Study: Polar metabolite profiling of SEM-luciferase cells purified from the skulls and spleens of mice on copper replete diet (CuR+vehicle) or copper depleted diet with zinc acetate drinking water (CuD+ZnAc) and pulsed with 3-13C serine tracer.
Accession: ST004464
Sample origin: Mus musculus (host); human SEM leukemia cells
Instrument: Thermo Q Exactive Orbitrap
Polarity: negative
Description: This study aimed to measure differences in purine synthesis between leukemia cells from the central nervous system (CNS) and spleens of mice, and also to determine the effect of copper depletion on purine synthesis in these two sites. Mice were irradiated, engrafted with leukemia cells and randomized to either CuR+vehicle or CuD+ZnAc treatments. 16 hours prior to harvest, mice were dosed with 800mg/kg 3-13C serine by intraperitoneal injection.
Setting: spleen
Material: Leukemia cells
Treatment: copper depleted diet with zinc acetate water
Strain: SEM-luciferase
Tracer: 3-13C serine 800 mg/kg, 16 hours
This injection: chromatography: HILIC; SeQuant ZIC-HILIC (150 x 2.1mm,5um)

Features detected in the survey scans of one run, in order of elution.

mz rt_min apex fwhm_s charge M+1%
114.936 1.00 2.6e5 6 - -
171.961 1.02 1.6e5 71 - -
227.129 1.04 7.4e4 53 - -
139.004 1.04 6.6e4 18 - -
141.092 1.06 7.0e4 23 - -
228.932 1.08 7.7e5 90 - -
366.845 1.08 8.2e4 84 - -
138.942 1.10 4.5e5 107 - -
203.987 1.10 1.1e5 56 - -
353.327 1.10 7.8e4 41 - -
248.582 1.10 7.7e4 13 - -
139.999 1.10 6.4e4 15 - -
844.576 1.12 7.3e4 18 - -
366.303 1.12 6.6e4 51 - -
72.970 1.14 9.6e4 84 - -
255.197 1.14 8.7e4 14 - -
432.817 1.14 7.3e4 84 - -
169.008 1.14 6.9e4 8 - -
162.961 1.16 1.3e6 88 - -
184.968 1.16 3.1e5 92 - -
232.925 1.16 2.0e5 22 - -
325.169 1.16 1.2e5 34 - -
173.958 1.16 7.9e4 14 - -
211.135 1.16 7.7e4 35 - -
327.219 1.16 6.6e4 30 - -
178.934 1.18 2.9e5 86 - -
310.879 1.18 2.7e5 94 - -
114.936 1.18 2.7e5 15 - -
125.900 1.18 2.6e5 15 - -
294.905 1.18 2.2e5 91 - -
194.940 1.18 1.3e5 32 - -
156.952 1.20 7.5e4 82 - -
160.950 1.23 2.0e5 91 - -
122.968 1.25 1.3e6 59 - -
140.979 1.25 3.9e5 88 - -
200.174 1.25 9.4e4 55 - -
254.250 1.25 6.7e4 39 - -
80.965 1.27 2.0e6 51 - -
132.057 1.27 9.8e5 7 - -
171.068 1.27 6.3e5 7 - -
